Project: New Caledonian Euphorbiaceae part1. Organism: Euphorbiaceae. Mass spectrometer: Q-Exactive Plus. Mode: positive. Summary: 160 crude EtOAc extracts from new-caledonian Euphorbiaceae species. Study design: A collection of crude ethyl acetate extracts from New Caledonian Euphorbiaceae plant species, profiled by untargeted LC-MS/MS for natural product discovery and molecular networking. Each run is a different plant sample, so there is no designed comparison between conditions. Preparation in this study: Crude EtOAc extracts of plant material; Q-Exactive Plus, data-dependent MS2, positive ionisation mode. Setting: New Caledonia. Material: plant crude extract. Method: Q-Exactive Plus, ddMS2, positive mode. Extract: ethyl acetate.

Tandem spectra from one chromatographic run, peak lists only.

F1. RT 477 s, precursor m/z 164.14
71.930 1
72.938 14
90.948 5
99.948 2
107.086 2
113.964 57
115.943 1
122.072 1
131.974 13
133.953 1
135.104 1
164.143 100

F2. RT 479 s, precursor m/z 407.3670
69.070 48
81.070 76
95.086 100
107.086 47
109.101 74
119.086 30
121.101 53
123.117 57
133.101 29
135.117 37
137.132 44
147.117 34
149.133 28
161.133 30
173.132 33
175.148 29
269.226 31
407.367 43

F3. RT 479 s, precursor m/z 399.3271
57.071 32
69.071 45
81.070 77
93.070 66
95.086 100
105.070 36
107.086 71
109.101 73
119.086 36
121.101 53
123.117 34
133.101 43
135.117 48
147.117 57
149.133 35
159.117 32
161.133 54
296.296 37

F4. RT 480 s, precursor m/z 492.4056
55.055 34
64.006 58
67.055 33
69.071 48
79.055 34
81.070 100
91.055 34
93.070 94
95.086 87
105.070 53
107.086 56
109.101 61
119.086 45
121.101 42
133.101 39
135.117 25
145.101 25
147.117 25

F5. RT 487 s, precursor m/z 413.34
57.071 23
63.908 31
69.070 32
71.086 25
81.070 91
83.086 23
85.102 22
93.070 34
95.086 80
107.086 52
109.101 50
121.101 46
133.101 28
135.117 100
149.133 32
159.117 19
163.148 28
275.274 25

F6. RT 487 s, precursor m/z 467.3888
63.935 24
67.055 16
69.070 19
81.070 77
89.060 14
93.070 17
95.086 100
105.070 15
107.086 26
109.101 48
119.086 15
121.101 30
123.117 40
133.101 24
135.117 23
137.133 68
147.117 16
149.133 20

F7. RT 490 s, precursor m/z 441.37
69.070 53
81.070 74
83.086 35
93.070 38
95.086 100
97.101 28
105.070 26
107.086 59
109.101 88
119.086 36
121.101 63
123.117 59
133.101 35
135.117 54
147.117 29
149.132 57
161.132 29
441.373 30

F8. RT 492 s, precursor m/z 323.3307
55.055 18
57.071 52
67.055 19
69.070 53
71.050 10
71.086 37
81.070 58
83.086 45
85.102 23
95.086 100
97.101 35
99.081 8
109.101 98
110.105 4
111.117 22
123.117 50
137.132 19
151.148 8

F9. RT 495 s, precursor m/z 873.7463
67.055 3
69.070 3
81.070 3
89.060 22
93.070 3
95.086 4
105.070 3
107.086 5
119.086 3
121.102 3
133.086 5
135.117 3
311.294 100
429.113 3
533.618 2
534.254 3
594.279 2
595.277 3

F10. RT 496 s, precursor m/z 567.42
81.070 43
93.070 55
95.049 55
95.086 39
105.070 52
107.086 62
109.101 41
119.086 100
121.101 66
131.086 41
133.101 78
135.117 34
143.086 35
145.101 91
157.101 58
159.117 52
171.117 44
173.132 36

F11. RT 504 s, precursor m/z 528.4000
71.086 1
81.070 1
89.060 3
95.086 1
133.086 1
243.120 2
528.396 100

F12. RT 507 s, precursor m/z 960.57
73.028 6
81.069 6
85.028 11
91.038 12
97.027 10
127.037 6
347.095 20
365.105 6
405.136 28
406.140 8
519.293 57
520.296 26
681.345 100
682.348 57
683.351 7
797.515 12
798.520 12
960.573 25

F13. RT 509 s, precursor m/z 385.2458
57.071 5
63.917 19
71.086 6
81.070 2
95.086 3
102.012 41
109.102 2
118.974 5
121.102 2
151.075 3
160.995 76
273.120 100
274.122 7
385.245 29

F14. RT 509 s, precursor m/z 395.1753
57.071 3
69.071 3
81.070 4
85.065 2
89.060 3
95.086 4
96.081 3
98.097 100
99.100 2
107.086 2
109.101 3
121.101 3
159.117 2
182.154 15
311.117 58
312.119 4
395.174 3

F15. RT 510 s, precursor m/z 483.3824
69.070 8
81.070 13
89.060 53
93.070 9
95.086 26
107.086 13
109.101 22
119.086 9
121.101 20
123.117 9
133.086 18
133.102 9
135.117 12
147.117 10
161.132 13
175.148 15
177.164 43
219.174 100

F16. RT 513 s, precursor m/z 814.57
81.070 3
95.086 3
435.254 3
447.216 5
461.233 7
462.237 6
507.278 8
508.280 4
534.262 24
535.270 100
536.273 49
537.276 5

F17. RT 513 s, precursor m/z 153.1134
59.061 4
68.050 7
69.045 5
70.066 17
71.061 7
83.061 6
85.076 16
95.061 21
97.076 7
109.076 7
110.072 23
111.080 21
111.092 30
112.087 64
124.076 7
126.103 5
136.087 37
153.113 100

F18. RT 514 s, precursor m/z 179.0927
56.014 15
68.050 4
81.070 4
95.061 23
95.086 3
96.056 4
97.040 10
105.070 6
110.072 5
119.086 3
120.056 4
136.087 7
137.082 100
138.102 3
161.082 4
161.132 7
162.103 3
179.093 12

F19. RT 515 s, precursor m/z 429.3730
57.071 21
69.070 14
71.086 15
81.070 15
83.086 9
85.102 10
93.070 7
95.086 17
97.102 6
109.101 18
149.096 11
163.111 11
164.083 7
165.091 100
177.091 13
191.107 13
205.122 12
311.295 32

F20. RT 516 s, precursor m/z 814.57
435.253 2
447.216 5
461.233 8
462.237 5
507.277 8
508.279 5
534.262 23
535.269 100
536.273 49
537.276 5

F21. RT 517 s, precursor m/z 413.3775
57.070 31
69.070 45
71.086 32
81.070 58
95.086 74
105.070 31
107.086 48
109.101 50
121.101 36
133.101 50
135.117 37
145.101 37
147.117 41
159.117 100
161.132 67
173.132 51
199.147 32
395.369 37

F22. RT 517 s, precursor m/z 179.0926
56.014 17
68.050 3
81.070 5
95.061 25
96.056 4
97.040 12
97.076 4
105.070 5
110.071 6
120.056 5
133.101 4
136.087 9
137.082 100
138.102 5
161.082 4
161.132 7
162.103 4
179.093 13

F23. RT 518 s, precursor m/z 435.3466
81.070 3
89.060 6
93.070 17
95.086 3
105.070 4
107.086 34
109.101 4
119.086 4
121.065 12
123.044 3
133.101 49
135.117 16
137.060 3
153.054 4
161.096 49
179.107 100
180.110 5
197.117 3

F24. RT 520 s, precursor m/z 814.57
435.253 3
447.217 5
461.233 8
462.237 6
507.277 9
508.280 4
534.262 26
535.270 100
536.273 49
537.275 5

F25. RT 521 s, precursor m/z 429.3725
57.071 34
69.070 25
71.086 29
81.070 35
85.102 17
95.086 33
97.101 15
109.101 21
121.101 12
149.096 19
159.117 14
163.112 18
165.091 100
175.112 18
177.091 15
191.106 15
311.294 41
411.360 12

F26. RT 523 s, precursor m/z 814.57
435.254 3
447.217 4
448.220 3
461.232 8
462.236 6
507.277 9
508.280 4
534.262 23
535.269 100
536.273 49
537.277 5

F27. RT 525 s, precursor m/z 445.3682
55.055 27
57.071 57
69.070 90
71.086 52
81.070 51
83.086 65
85.102 26
93.070 23
95.086 47
97.101 53
107.086 28
109.101 31
111.117 27
137.060 68
139.075 100
151.076 29
165.091 51
179.070 92

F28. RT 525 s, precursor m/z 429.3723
57.071 19
69.070 11
71.086 14
81.070 13
85.102 7
95.086 13
109.101 10
121.101 6
149.096 12
163.111 14
164.083 9
165.091 100
166.094 6
167.071 6
177.091 13
191.106 15
205.123 13
311.294 16

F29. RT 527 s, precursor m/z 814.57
64.087 3
81.070 3
435.253 2
447.217 5
448.221 2
461.232 9
462.237 6
507.277 8
508.279 4
534.262 23
535.269 100
536.273 48
537.276 4

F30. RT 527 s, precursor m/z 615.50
67.055 30
69.070 28
81.070 42
83.086 19
89.060 100
93.070 28
95.086 44
107.086 29
109.101 21
119.086 16
121.101 24
131.086 16
133.086 38
133.101 20
135.117 27
145.101 14
147.117 16
161.133 15

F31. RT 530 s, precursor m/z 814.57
69.070 5
81.070 7
93.070 3
95.086 4
107.086 4
109.102 4
121.101 4
189.091 8
435.255 3
447.220 5
461.234 8
462.238 7
507.278 8
508.278 4
534.263 27
535.270 100
536.273 50
537.276 5

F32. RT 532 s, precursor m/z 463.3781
57.071 40
63.953 24
69.070 42
71.086 32
81.070 22
83.086 34
95.086 25
97.101 24
109.101 16
137.060 31
139.075 46
151.075 17
165.055 22
167.071 17
177.091 100
179.070 23
403.359 16
445.367 32

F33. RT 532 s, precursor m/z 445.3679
55.055 31
57.071 78
69.070 93
71.086 48
81.070 48
83.086 63
85.102 27
95.086 42
97.101 40
107.086 24
111.117 23
137.060 37
139.075 79
151.075 34
165.055 26
165.091 34
177.091 100
179.070 27

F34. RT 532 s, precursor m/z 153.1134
59.061 6
68.050 7
70.066 15
71.061 8
83.061 7
85.077 16
95.061 25
97.076 8
109.076 10
110.072 21
111.080 17
111.092 26
112.087 72
122.071 7
125.060 4
126.103 4
136.087 46
153.113 100

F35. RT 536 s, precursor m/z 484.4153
55.055 11
67.055 29
69.070 69
70.066 18
81.070 100
89.060 42
93.070 60
95.086 56
105.070 22
107.086 44
109.101 47
110.097 61
119.086 24
121.101 27
133.101 20
135.117 24
147.117 18
178.158 19

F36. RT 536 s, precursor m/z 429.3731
57.071 19
69.070 8
71.086 11
81.070 7
83.086 6
85.102 9
95.086 8
109.101 6
149.096 10
163.112 12
164.084 7
165.091 100
166.095 6
175.111 5
177.091 13
191.106 15
205.122 12
219.138 5

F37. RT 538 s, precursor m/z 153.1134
59.061 7
68.050 9
70.066 15
71.061 9
83.061 6
85.076 15
95.061 27
97.076 8
109.076 10
110.071 19
111.080 20
111.092 32
112.087 68
122.071 5
126.103 6
136.087 49
137.107 5
153.113 100

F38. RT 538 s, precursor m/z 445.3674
55.055 34
57.071 75
69.070 99
71.086 55
81.070 60
83.086 80
93.070 28
95.086 67
97.102 44
107.086 30
109.101 31
111.117 32
135.117 24
139.075 100
149.133 22
151.075 26
165.054 22
165.091 58

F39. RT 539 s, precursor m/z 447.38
57.071 10
69.071 4
71.086 8
81.070 3
83.086 2
85.102 5
95.086 4
97.101 3
109.101 2
137.096 2
139.076 3
149.023 38
165.091 100
166.094 7

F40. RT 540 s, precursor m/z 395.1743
57.070 3
69.070 3
81.070 3
96.081 3
98.096 100
99.100 3
107.085 2
147.116 2
182.153 17
294.089 3
311.116 55
312.119 5
329.197 2
395.175 2

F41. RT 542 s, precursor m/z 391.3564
57.071 28
71.086 27
79.055 9
81.070 10
85.102 14
113.060 7
125.060 100
139.075 48
143.070 23
149.023 24
153.091 37
167.106 32
181.122 29
195.138 20
209.153 13
223.169 7
265.216 7
391.357 26

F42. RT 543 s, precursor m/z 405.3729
57.071 53
69.070 31
71.086 39
83.086 29
85.101 22
97.101 26
139.075 100
151.112 36
153.091 28
167.106 50
181.122 75
195.138 71
209.153 47
223.169 39
251.200 21
265.215 21
279.232 23
405.372 50

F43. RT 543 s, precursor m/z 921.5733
311.294 13
493.221 7
509.216 9
519.239 16
533.218 8
537.249 31
549.250 26
555.263 10
565.245 100
566.248 19
582.247 10
583.255 28
584.258 12
593.240 52
594.242 10
625.265 42
626.271 8
643.276 17

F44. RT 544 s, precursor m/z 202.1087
79.030 5
93.045 6
119.060 3
120.056 16
121.064 4
134.071 4
145.101 3
159.117 3
161.082 100
162.087 3
175.098 3
179.093 5
202.109 12

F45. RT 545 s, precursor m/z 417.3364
57.071 28
69.070 12
71.086 20
81.070 7
83.086 9
85.102 11
95.086 6
97.101 7
137.060 18
151.075 15
153.055 100
165.055 5
167.070 5
175.075 6
179.070 12
189.091 5
193.086 17
207.101 5

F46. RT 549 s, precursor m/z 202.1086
68.050 2
79.030 4
93.045 5
119.060 3
120.056 14
121.064 4
134.071 3
145.101 2
159.117 3
161.082 100
162.087 4
179.093 6
202.109 10

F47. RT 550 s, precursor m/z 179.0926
56.014 20
68.050 5
95.061 26
96.056 4
97.040 12
97.076 4
110.071 6
112.087 3
120.056 5
121.076 3
122.071 3
136.087 7
137.082 100
138.086 2
138.103 5
161.082 5
162.102 5
179.093 16

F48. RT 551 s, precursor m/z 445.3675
55.055 30
57.071 82
69.070 100
71.086 61
81.070 56
83.086 81
85.102 29
95.086 54
97.102 50
107.086 26
109.102 33
137.060 28
139.075 85
151.075 60
165.091 84
177.091 28
197.045 35
203.107 49

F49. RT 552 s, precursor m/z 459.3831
55.055 7
69.070 26
81.070 10
83.086 11
95.086 12
107.085 10
149.135 6
151.075 6
165.091 100
193.086 13
203.107 13
427.526 7

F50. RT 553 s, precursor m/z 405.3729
57.071 26
71.086 27
85.102 18
93.070 55
95.086 44
111.081 37
121.065 6
127.076 10
139.075 100
153.091 49
167.107 35
181.122 30
195.138 24
209.154 18
223.169 11
265.216 7
279.232 8
405.373 40

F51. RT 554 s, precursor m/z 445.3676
55.055 36
57.071 69
69.070 100
71.086 57
81.070 72
83.086 86
85.102 25
93.070 29
95.086 51
97.101 60
109.101 40
111.117 31
121.101 24
137.060 34
139.075 80
151.075 50
165.091 57
171.117 27

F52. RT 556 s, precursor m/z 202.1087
68.050 3
79.030 6
93.045 5
95.061 3
119.060 2
120.056 17
121.064 4
134.071 5
145.101 3
159.117 3
161.082 100
162.087 5
179.093 5
202.109 13

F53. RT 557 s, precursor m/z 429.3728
57.071 19
69.071 6
71.086 16
81.070 6
83.086 4
85.102 8
95.086 7
109.102 5
149.096 10
163.112 17
164.083 5
165.091 100
166.094 7
175.112 5
177.091 12
191.106 13
205.122 11
219.138 6

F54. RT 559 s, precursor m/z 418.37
57.071 7
69.070 4
71.086 5
83.086 3
122.073 5
149.096 3
150.068 71
151.075 100
152.079 58
153.080 11
163.075 5
164.080 5
177.091 6
178.094 7
191.107 33
192.110 29
193.113 5
418.372 7

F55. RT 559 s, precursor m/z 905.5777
493.218 8
503.243 5
504.248 9
507.239 5
522.257 4
537.253 6
538.256 19
539.262 14
553.243 5
565.246 7
566.249 13
567.260 98
568.263 18
595.255 19
596.257 7
626.274 30
627.281 100
628.285 20

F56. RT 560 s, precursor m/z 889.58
485.233 16
486.240 21
503.245 21
504.248 31
515.244 22
516.248 33
531.240 52
532.243 100
533.246 30
549.248 19
550.253 25
559.234 26
560.238 54
561.241 14
591.260 16
592.264 30
593.267 11
610.274 13

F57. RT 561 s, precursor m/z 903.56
465.229 13
466.238 10
492.206 9
493.265 15
503.245 82
504.249 18
521.255 41
522.260 11
537.250 89
538.257 100
539.261 20
547.234 30
548.241 9
565.245 79
566.250 18
581.278 11
607.256 17
625.269 9

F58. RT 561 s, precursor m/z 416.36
57.071 7
63.891 5
69.070 4
71.086 5
83.086 3
85.101 3
135.080 4
149.096 4
150.067 31
151.075 100
152.079 10
163.075 4
177.091 14
178.095 2
191.106 28
192.110 3
205.122 6
416.364 8

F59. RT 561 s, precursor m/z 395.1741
57.070 4
81.070 4
95.086 4
98.097 100
159.116 4
182.154 16
311.116 50
312.119 4

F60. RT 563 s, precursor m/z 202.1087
68.050 3
79.030 5
93.045 6
95.061 2
119.061 2
120.056 15
121.064 5
134.071 4
145.101 3
159.117 2
161.082 100
162.088 6
179.093 6
202.110 12
